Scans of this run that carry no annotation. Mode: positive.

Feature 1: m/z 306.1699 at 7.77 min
81.070 [46] 93.070 [217] 105.070 [82] 107.086 [68] 121.065 [49] 134.060 [53] 143.086 [40] 147.044 [69] 149.060 [54] 151.076 [376] 197.133 [83] 199.148 [44] 207.117 [90] 225.128 [296] 243.138 [499] 271.133 [300] 289.143 [1000] 306.172 [55]

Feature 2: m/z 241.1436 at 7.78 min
81.070 [41] 93.070 [70] 95.049 [80] 97.065 [47] 109.065 [488] 121.065 [45] 121.101 [357] 123.081 [1000] 127.075 [174] 139.112 [55] 141.091 [129] 145.101 [115] 149.096 [405] 151.076 [93] 163.112 [224] 173.096 [95] 181.086 [47] 181.122 [45] 183.102 [825] 191.107 [165] 223.132 [42]

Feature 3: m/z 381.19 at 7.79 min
95.085 [502] 105.070 [506] 107.086 [524] 109.065 [462] 119.086 [468] 121.102 [446] 135.081 [436] 145.101 [556] 171.117 [434] 187.112 [498] 189.091 [437] 201.089 [446] 201.127 [438] 211.112 [447] 215.107 [558] 225.128 [519] 229.123 [446] 243.102 [439] 243.138 [656] 257.153 [468] 271.134 [528] 285.149 [537] 289.148 [523] 303.160 [722] 345.169 [465] 349.167 [673] 363.180 [435] 381.191 [1000]

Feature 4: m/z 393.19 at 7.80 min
93.070 [275] 105.070 [312] 107.086 [345] 119.086 [286] 121.102 [320] 133.102 [266] 145.101 [291] 149.097 [322] 157.102 [339] 159.117 [283] 171.117 [390] 173.097 [305] 185.133 [258] 199.112 [277] 241.122 [312] 255.102 [257] 255.138 [340] 269.154 [395] 283.134 [305] 287.165 [296] 297.149 [398] 315.160 [499] 343.155 [392] 347.188 [262] 357.170 [262] 361.165 [328] 375.181 [406] 393.191 [1000]

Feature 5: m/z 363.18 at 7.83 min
107.086 [209] 115.075 [237] 119.086 [231] 133.101 [240] 145.102 [186] 147.081 [172] 157.102 [251] 161.097 [196] 171.117 [202] 183.117 [226] 211.112 [209] 211.148 [205] 225.128 [245] 229.123 [184] 239.143 [237] 243.138 [245] 257.154 [244] 267.138 [193] 271.133 [216] 271.170 [215] 285.149 [408] 299.164 [365] 303.159 [188] 317.175 [282] 327.160 [191] 331.153 [189] 345.170 [365] 363.180 [1000]

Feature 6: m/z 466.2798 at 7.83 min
81.070 [49] 84.045 [96] 95.086 [45] 102.055 [164] 105.070 [42] 107.086 [42] 115.075 [59] 119.086 [41] 124.076 [85] 125.060 [55] 133.101 [46] 142.087 [58] 157.101 [45] 222.150 [52] 234.149 [127] 353.175 [56] 371.187 [54] 385.202 [54] 399.181 [66] 413.196 [43] 417.153 [41] 417.195 [43] 431.209 [85] 447.348 [55] 448.270 [1000] 449.217 [54] 466.281 [657]

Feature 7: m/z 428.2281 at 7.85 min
97.065 [342] 115.075 [498] 215.108 [342] 241.123 [418] 245.117 [380] 255.138 [569] 259.133 [371] 269.119 [375] 273.113 [457] 273.149 [641] 283.132 [407] 287.164 [342] 301.143 [547] 315.158 [707] 319.117 [365] 319.154 [537] 333.170 [868] 343.155 [416] 347.152 [485] 347.185 [443] 351.148 [389] 351.178 [402] 361.165 [1000] 375.180 [553] 379.133 [519] 379.180 [772] 393.192 [845] 411.208 [339]

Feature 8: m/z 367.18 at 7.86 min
95.086 [585] 119.086 [674] 123.081 [561] 133.101 [629] 135.081 [598] 145.101 [564] 157.102 [646] 159.080 [569] 159.117 [673] 169.102 [552] 171.117 [594] 173.096 [647] 187.112 [879] 201.127 [577] 215.107 [927] 229.123 [979] 233.117 [581] 243.138 [821] 247.133 [733] 257.117 [908] 271.133 [679] 275.128 [726] 289.144 [1000] 307.155 [571] 317.139 [720] 332.157 [716] 335.149 [851] 349.201 [566]

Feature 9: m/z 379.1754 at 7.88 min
93.070 [205] 105.070 [219] 107.085 [198] 109.065 [208] 119.086 [217] 123.080 [197] 145.102 [222] 157.101 [229] 171.117 [211] 199.112 [256] 213.127 [238] 227.107 [239] 241.123 [288] 255.139 [268] 259.132 [206] 269.152 [213] 283.133 [239] 283.168 [195] 287.128 [210] 301.143 [279] 315.159 [215] 319.154 [226] 329.137 [195] 329.175 [231] 347.148 [239] 361.160 [207] 361.204 [268] 379.174 [1000]

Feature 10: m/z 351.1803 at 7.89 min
107.086 [369] 119.086 [337] 133.101 [401] 145.101 [355] 157.101 [429] 159.117 [397] 171.117 [397] 173.096 [350] 185.096 [360] 185.132 [382] 199.112 [363] 213.127 [452] 227.143 [344] 231.102 [378] 231.138 [355] 241.123 [385] 245.154 [396] 255.138 [363] 259.134 [463] 273.148 [630] 287.164 [396] 291.159 [397] 301.143 [417] 305.175 [348] 319.155 [514] 333.169 [527] 333.206 [340] 351.180 [1000]

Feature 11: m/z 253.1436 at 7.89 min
81.070 [74] 85.065 [105] 95.049 [94] 97.065 [59] 105.070 [59] 107.086 [89] 109.065 [126] 113.060 [311] 119.086 [89] 123.044 [61] 127.075 [153] 133.101 [106] 141.055 [555] 147.117 [149] 151.075 [115] 157.101 [61] 161.096 [76] 175.112 [185] 179.070 [181] 193.086 [78] 193.123 [102] 197.081 [333] 203.107 [160] 207.138 [609] 221.117 [1000] 235.133 [123] 235.169 [62] 253.143 [624]

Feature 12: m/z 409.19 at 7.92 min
93.070 [152] 95.049 [157] 95.086 [152] 101.060 [203] 107.086 [169] 119.086 [148] 121.101 [162] 123.080 [167] 135.081 [155] 157.101 [145] 171.117 [158] 197.133 [138] 201.092 [168] 211.112 [141] 215.107 [162] 229.124 [162] 257.117 [173] 271.132 [192] 285.148 [158] 299.129 [146] 299.158 [146] 313.143 [198] 313.181 [168] 331.154 [207] 359.151 [138] 377.156 [164] 391.172 [219] 409.186 [1000]

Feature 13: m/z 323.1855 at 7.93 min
105.070 [388] 107.086 [383] 119.086 [436] 133.101 [492] 143.086 [542] 145.101 [793] 157.101 [592] 159.117 [711] 171.117 [460] 185.096 [484] 185.133 [862] 187.112 [399] 189.091 [402] 199.149 [548] 203.107 [456] 217.086 [417] 227.143 [875] 231.102 [863] 245.117 [506] 245.154 [735] 249.112 [394] 255.138 [645] 273.149 [812] 287.164 [585] 291.159 [476] 300.062 [1000] 305.175 [527] 323.184 [687]

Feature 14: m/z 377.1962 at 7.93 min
81.070 [332] 107.086 [233] 119.086 [261] 133.101 [222] 135.080 [214] 143.086 [271] 145.101 [287] 147.081 [212] 157.101 [281] 161.097 [258] 183.117 [235] 197.133 [253] 213.127 [213] 225.128 [246] 239.107 [221] 257.118 [212] 257.154 [232] 271.170 [323] 281.153 [263] 285.148 [309] 299.164 [442] 313.180 [290] 327.159 [365] 341.174 [263] 345.134 [226] 345.170 [350] 359.186 [449] 377.196 [1000]

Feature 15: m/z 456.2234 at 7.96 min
99.044 [630] 107.086 [386] 109.065 [399] 117.055 [499] 157.102 [359] 227.107 [390] 241.123 [533] 255.139 [361] 269.119 [407] 283.133 [469] 287.128 [395] 301.143 [431] 329.139 [535] 343.154 [509] 347.149 [379] 357.132 [361] 361.165 [622] 371.190 [446] 375.144 [354] 379.178 [418] 389.155 [602] 389.204 [519] 393.191 [394] 407.168 [1000] 421.181 [695] 424.288 [410] 439.196 [414] 447.347 [364]

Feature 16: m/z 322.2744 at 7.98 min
84.045 [48] 84.081 [76] 98.060 [103] 101.060 [963] 116.071 [145] 118.086 [706] 130.086 [488] 134.097 [42] 135.044 [40] 152.107 [59] 166.159 [90] 184.133 [629] 186.149 [486] 198.149 [204] 252.196 [458] 254.212 [1000] 290.140 [41] 305.175 [40] 322.275 [973]

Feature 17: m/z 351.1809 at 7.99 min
95.086 [363] 105.070 [384] 107.086 [424] 119.086 [404] 133.101 [352] 145.101 [513] 159.117 [410] 171.080 [360] 171.117 [393] 185.133 [484] 203.107 [353] 213.092 [399] 213.127 [393] 217.123 [366] 227.143 [408] 231.102 [453] 231.138 [367] 245.155 [471] 255.139 [357] 259.134 [507] 273.149 [662] 287.165 [458] 301.144 [515] 305.175 [391] 319.154 [490] 333.170 [688] 333.206 [347] 351.181 [1000]

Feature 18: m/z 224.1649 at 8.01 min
150.091 [28] 152.107 [39] 163.099 [30] 164.107 [216] 178.123 [41] 206.154 [638] 224.165 [1000]

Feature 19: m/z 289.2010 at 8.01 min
81.070 [112] 85.101 [179] 95.086 [117] 99.080 [74] 101.060 [62] 105.070 [54] 109.065 [76] 109.101 [70] 111.044 [65] 113.096 [280] 119.086 [85] 123.080 [54] 125.060 [55] 129.055 [187] 133.101 [53] 137.060 [119] 141.091 [90] 161.133 [66] 175.148 [68] 177.127 [68] 179.143 [86] 193.159 [326] 203.143 [69] 212.136 [56] 221.154 [1000] 239.164 [84] 253.180 [149] 271.169 [52]

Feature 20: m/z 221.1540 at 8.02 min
91.054 [218] 93.070 [221] 105.070 [536] 107.086 [291] 113.060 [1000] 119.085 [627] 121.101 [236] 123.080 [202] 133.065 [341] 133.101 [804] 143.085 [210] 147.081 [384] 147.117 [369] 157.101 [193] 161.060 [457] 161.096 [872] 161.132 [431] 163.112 [200] 165.091 [375] 175.112 [381] 175.148 [219] 179.107 [219] 189.091 [249] 193.159 [348] 203.070 [200] 203.107 [317] 203.143 [299] 221.152 [890]

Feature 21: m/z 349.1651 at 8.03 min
93.070 [246] 107.086 [248] 119.086 [298] 133.101 [272] 145.101 [293] 157.101 [275] 159.117 [239] 171.117 [292] 183.117 [240] 187.112 [250] 197.132 [271] 215.107 [255] 225.128 [254] 229.122 [302] 239.180 [235] 243.138 [309] 257.118 [276] 257.154 [242] 271.133 [371] 271.169 [323] 285.148 [236] 285.185 [277] 289.144 [293] 303.159 [254] 317.138 [283] 331.153 [309] 331.190 [555] 349.163 [1000]

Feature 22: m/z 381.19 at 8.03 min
81.070 [531] 93.070 [698] 107.086 [533] 109.065 [593] 119.086 [748] 135.080 [570] 145.101 [510] 149.096 [505] 157.101 [513] 159.117 [596] 171.117 [601] 173.096 [526] 187.112 [547] 201.090 [538] 201.128 [499] 215.107 [556] 229.122 [731] 243.139 [669] 257.118 [505] 257.154 [633] 271.133 [789] 285.149 [625] 289.144 [502] 303.159 [732] 331.154 [644] 349.165 [536] 363.181 [613] 381.190 [1000]

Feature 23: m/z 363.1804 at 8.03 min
105.070 [179] 107.086 [203] 119.086 [219] 133.101 [238] 145.101 [199] 157.102 [247] 159.117 [214] 169.101 [190] 171.117 [186] 173.096 [181] 197.132 [240] 211.113 [219] 243.138 [262] 253.124 [210] 257.154 [279] 267.138 [192] 271.133 [252] 271.168 [253] 285.148 [387] 299.165 [234] 303.159 [206] 313.143 [183] 317.174 [202] 327.159 [182] 331.155 [214] 345.169 [340] 345.207 [222] 363.179 [1000]

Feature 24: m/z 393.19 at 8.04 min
95.086 [188] 107.085 [220] 109.065 [192] 119.086 [283] 123.081 [214] 145.102 [202] 149.096 [189] 171.117 [188] 173.097 [196] 187.112 [192] 195.117 [172] 199.112 [209] 201.091 [213] 213.127 [193] 227.108 [174] 241.123 [226] 255.139 [219] 269.154 [220] 273.148 [203] 287.165 [180] 297.148 [223] 301.143 [179] 315.159 [253] 333.170 [190] 343.154 [237] 361.165 [317] 375.179 [214] 393.189 [1000]

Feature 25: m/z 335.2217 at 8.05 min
81.070 [195] 95.086 [282] 109.101 [141] 119.086 [183] 133.101 [148] 145.101 [147] 157.101 [154] 159.117 [252] 167.070 [204] 171.117 [240] 173.133 [399] 185.133 [165] 187.112 [142] 187.148 [142] 197.132 [157] 199.148 [228] 205.122 [336] 215.143 [136] 217.123 [262] 219.138 [337] 243.138 [423] 253.195 [166] 255.211 [133] 281.190 [192] 299.200 [460] 305.211 [558] 317.211 [1000] 335.221 [512]

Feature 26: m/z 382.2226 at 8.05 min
81.070 [59] 109.065 [53] 119.086 [51] 125.060 [93] 133.101 [50] 139.076 [80] 147.117 [92] 195.138 [87] 217.122 [78] 245.117 [82] 255.174 [66] 269.154 [61] 273.185 [178] 283.169 [72] 287.128 [48] 287.164 [70] 291.195 [161] 301.179 [258] 305.138 [73] 315.159 [82] 319.190 [187] 329.175 [98] 333.133 [69] 333.170 [113] 347.150 [61] 347.186 [1000] 365.159 [66] 365.197 [581]

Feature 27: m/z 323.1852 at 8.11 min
95.086 [131] 105.070 [135] 107.086 [118] 119.086 [142] 133.101 [129] 143.086 [120] 145.101 [158] 157.101 [182] 161.096 [116] 171.117 [139] 185.096 [134] 185.133 [130] 189.091 [144] 199.148 [109] 203.107 [148] 213.091 [110] 217.122 [119] 227.143 [186] 231.102 [151] 231.138 [136] 245.118 [137] 245.154 [529] 255.138 [302] 263.127 [109] 273.149 [1000] 291.159 [110] 305.174 [212] 323.184 [276]

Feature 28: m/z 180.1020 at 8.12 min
120.044 [60] 137.047 [298] 152.071 [872] 165.079 [253] 180.102 [1000]

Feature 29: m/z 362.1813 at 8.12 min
87.044 [125] 143.070 [59] 155.070 [1000] 173.082 [110] 241.107 [124] 259.118 [163] 345.155 [200]

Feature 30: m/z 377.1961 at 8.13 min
81.070 [464] 95.086 [231] 107.086 [177] 109.065 [179] 119.086 [239] 157.101 [239] 171.117 [283] 197.133 [241] 211.114 [188] 211.148 [192] 225.129 [219] 239.143 [205] 243.138 [195] 253.122 [179] 271.130 [197] 271.171 [205] 281.154 [239] 285.148 [246] 299.164 [366] 313.180 [202] 317.175 [178] 327.160 [255] 331.190 [204] 345.132 [178] 345.170 [263] 359.149 [227] 359.188 [308] 377.196 [1000]

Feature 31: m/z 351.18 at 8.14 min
81.070 [323] 93.070 [355] 95.086 [420] 109.065 [378] 119.086 [447] 133.101 [330] 135.081 [374] 145.101 [416] 157.101 [382] 159.117 [373] 171.117 [409] 175.112 [328] 185.133 [361] 199.112 [418] 213.127 [440] 217.122 [406] 231.101 [326] 231.137 [439] 241.122 [332] 245.153 [375] 255.138 [419] 259.133 [482] 273.148 [752] 287.164 [505] 301.143 [420] 319.154 [520] 333.169 [577] 351.180 [1000]

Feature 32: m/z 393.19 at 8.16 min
93.070 [225] 95.086 [250] 105.070 [232] 107.086 [233] 119.086 [231] 133.101 [226] 145.101 [224] 159.080 [236] 159.117 [276] 161.097 [230] 171.117 [268] 199.112 [274] 215.107 [222] 237.130 [230] 241.122 [242] 255.138 [288] 269.153 [259] 273.148 [241] 283.133 [275] 297.148 [266] 301.144 [232] 315.159 [298] 333.170 [240] 343.154 [302] 359.030 [244] 361.164 [322] 375.179 [341] 393.189 [1000]

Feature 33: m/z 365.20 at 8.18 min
93.070 [517] 105.070 [443] 107.086 [449] 119.086 [585] 133.101 [458] 135.081 [492] 145.101 [443] 159.117 [495] 171.117 [542] 185.097 [476] 187.112 [484] 199.111 [503] 213.128 [450] 217.123 [516] 227.108 [447] 227.143 [447] 231.137 [448] 255.138 [501] 259.133 [480] 269.154 [536] 273.148 [491] 287.164 [774] 301.179 [469] 315.159 [681] 329.175 [579] 333.170 [678] 347.186 [770] 365.195 [1000]

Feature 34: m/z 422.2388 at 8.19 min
83.049 [55] 101.060 [59] 111.044 [393] 115.075 [78] 129.055 [137] 143.070 [106] 161.081 [47] 169.086 [90] 187.097 [139] 201.112 [1000] 245.138 [403] 387.202 [190]

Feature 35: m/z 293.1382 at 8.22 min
93.070 [293] 105.070 [310] 107.086 [365] 123.080 [277] 133.101 [329] 141.055 [275] 145.102 [442] 159.080 [320] 159.117 [499] 173.096 [542] 173.133 [325] 187.112 [518] 191.107 [298] 201.091 [449] 201.128 [370] 215.107 [761] 215.143 [283] 219.102 [350] 219.138 [283] 233.117 [1000] 233.153 [308] 243.102 [595] 247.169 [300] 261.112 [839] 261.149 [279] 275.128 [409] 275.164 [372] 293.138 [782]

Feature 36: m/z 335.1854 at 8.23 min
95.086 [361] 109.065 [298] 119.085 [399] 135.080 [281] 145.101 [437] 159.080 [308] 159.117 [345] 171.117 [304] 173.096 [321] 187.112 [295] 197.133 [278] 201.091 [301] 201.127 [315] 215.107 [396] 229.123 [361] 243.102 [297] 243.138 [413] 257.117 [346] 257.154 [527] 271.169 [300] 275.128 [350] 275.163 [300] 285.149 [391] 299.164 [281] 303.159 [321] 317.175 [543] 317.212 [319] 335.185 [1000]

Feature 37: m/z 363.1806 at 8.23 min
95.086 [276] 105.070 [246] 109.065 [255] 119.086 [264] 145.102 [256] 157.101 [261] 159.117 [277] 171.117 [263] 173.096 [255] 183.117 [269] 187.112 [266] 197.133 [247] 201.127 [274] 211.112 [257] 225.128 [314] 243.139 [309] 257.154 [331] 267.138 [299] 271.133 [249] 271.166 [266] 285.148 [354] 299.165 [391] 303.159 [251] 313.144 [287] 317.175 [353] 331.154 [347] 345.170 [438] 363.179 [1000]

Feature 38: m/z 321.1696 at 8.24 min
93.070 [252] 95.086 [243] 107.086 [285] 109.065 [240] 119.085 [281] 121.101 [275] 131.086 [261] 133.101 [258] 145.101 [250] 157.101 [250] 159.117 [335] 173.096 [273] 173.133 [245] 183.117 [263] 187.112 [302] 197.133 [269] 201.091 [282] 201.127 [306] 229.123 [337] 243.138 [548] 257.154 [245] 261.149 [399] 271.133 [340] 275.165 [321] 289.144 [335] 303.159 [454] 303.195 [287] 321.169 [1000]

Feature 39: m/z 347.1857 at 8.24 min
95.086 [178] 105.070 [195] 107.085 [191] 119.086 [241] 121.101 [184] 129.018 [201] 133.101 [176] 145.101 [180] 149.096 [175] 157.101 [245] 171.117 [210] 173.096 [198] 183.117 [173] 185.096 [172] 199.112 [237] 209.133 [165] 227.107 [195] 227.142 [200] 241.123 [172] 255.138 [245] 269.154 [307] 283.169 [229] 287.129 [176] 287.164 [316] 301.180 [217] 315.158 [177] 329.175 [469] 347.185 [1000]

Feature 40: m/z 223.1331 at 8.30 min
81.070 [171] 83.086 [358] 93.070 [268] 95.086 [203] 97.028 [384] 105.070 [169] 107.086 [810] 119.086 [235] 121.101 [430] 123.081 [187] 125.096 [375] 131.086 [154] 135.081 [226] 135.117 [328] 145.101 [363] 147.080 [177] 149.060 [167] 149.096 [213] 159.117 [230] 163.058 [245] 163.076 [215] 163.112 [1000] 165.091 [202] 177.128 [163] 181.122 [483] 191.107 [460] 205.122 [247] 223.133 [838]

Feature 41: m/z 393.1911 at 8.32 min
81.070 [197] 93.070 [172] 95.086 [225] 105.070 [203] 107.086 [198] 109.065 [199] 119.086 [225] 131.086 [182] 143.086 [172] 145.101 [225] 157.101 [253] 171.117 [180] 173.096 [179] 187.112 [175] 213.128 [186] 241.122 [213] 255.139 [259] 269.156 [183] 273.149 [171] 283.133 [295] 297.148 [237] 301.143 [205] 315.159 [347] 333.170 [192] 343.155 [219] 361.165 [201] 375.178 [219] 393.189 [1000]

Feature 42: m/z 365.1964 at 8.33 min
101.060 [441] 107.085 [496] 109.065 [486] 119.086 [516] 123.080 [503] 133.101 [493] 145.101 [502] 157.102 [532] 159.117 [440] 171.117 [510] 185.096 [564] 185.132 [496] 199.112 [451] 213.127 [474] 227.108 [561] 227.144 [514] 245.117 [526] 269.154 [528] 273.149 [490] 287.128 [435] 287.164 [675] 301.180 [459] 315.159 [657] 319.190 [434] 329.175 [453] 333.170 [473] 347.185 [748] 365.195 [1000]

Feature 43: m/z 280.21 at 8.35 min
144.081 [386] 145.084 [460] 201.046 [64] 202.050 [149] 219.057 [475] 220.061 [1000] 239.147 [42]

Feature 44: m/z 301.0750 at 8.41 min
83.049 [464] 95.086 [671] 105.070 [652] 107.086 [736] 109.065 [590] 119.086 [534] 121.101 [601] 123.081 [528] 133.101 [581] 137.096 [463] 145.101 [628] 149.096 [670] 163.112 [610] 171.117 [560] 173.096 [554] 183.117 [585] 191.106 [725] 195.117 [514] 199.112 [682] 209.117 [492] 209.133 [487] 213.128 [501] 223.133 [508] 241.123 [612] 251.128 [451] 255.138 [482] 283.171 [695] 301.076 [1000]

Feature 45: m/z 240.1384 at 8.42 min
91.054 [207] 105.070 [1000] 122.096 [646] 240.139 [291]

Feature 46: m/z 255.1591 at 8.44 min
95.086 [58] 109.101 [168] 125.096 [49] 135.081 [55] 137.096 [72] 139.075 [125] 149.133 [124] 151.148 [112] 167.143 [91] 191.143 [44] 195.138 [1000] 255.160 [101]

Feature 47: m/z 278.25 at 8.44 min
95.086 [47] 233.190 [1000] 278.249 [568]

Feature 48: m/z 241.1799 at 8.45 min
81.070 [88] 85.065 [63] 87.055 [69] 93.070 [70] 95.086 [216] 107.086 [133] 109.065 [54] 109.101 [117] 119.086 [59] 121.065 [56] 121.101 [126] 123.117 [56] 135.117 [68] 141.091 [49] 142.095 [66] 145.101 [62] 149.096 [71] 151.148 [67] 163.112 [109] 167.071 [49] 167.107 [56] 181.086 [81] 181.122 [77] 191.107 [65] 209.118 [94] 223.134 [53] 223.169 [134] 241.180 [1000]

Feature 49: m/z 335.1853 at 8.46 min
105.070 [189] 107.086 [187] 119.086 [202] 121.101 [229] 123.081 [204] 133.101 [259] 145.101 [246] 151.076 [187] 157.101 [218] 159.117 [241] 161.096 [215] 173.096 [199] 185.133 [187] 187.112 [200] 197.132 [229] 201.128 [195] 215.107 [213] 229.122 [211] 229.159 [185] 243.138 [224] 257.154 [259] 271.169 [213] 275.163 [197] 285.148 [203] 289.180 [198] 303.159 [204] 317.174 [400] 335.184 [1000]

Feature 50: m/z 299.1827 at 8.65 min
81.070 [12] 93.070 [10] 95.086 [21] 105.070 [18] 107.086 [14] 109.065 [11] 119.086 [19] 121.101 [12] 123.081 [9] 133.101 [14] 135.080 [18] 137.096 [11] 143.086 [11] 147.080 [17] 147.117 [12] 157.101 [10] 161.096 [17] 171.117 [11] 175.075 [11] 175.112 [12] 179.106 [15] 189.091 [15] 189.127 [12] 193.086 [9] 207.101 [24] 221.154 [9] 235.133 [10] 299.183 [1000]

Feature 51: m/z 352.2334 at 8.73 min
99.044 [218] 101.060 [291] 101.096 [82] 129.055 [385] 173.081 [1000] 189.149 [122]

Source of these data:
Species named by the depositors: Coral reef
Setting: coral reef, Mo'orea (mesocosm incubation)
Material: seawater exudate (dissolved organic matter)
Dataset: IIN - Coral Reef Metabolites Moorea
Keywords: GNPS, iin, coral reef, Moorea
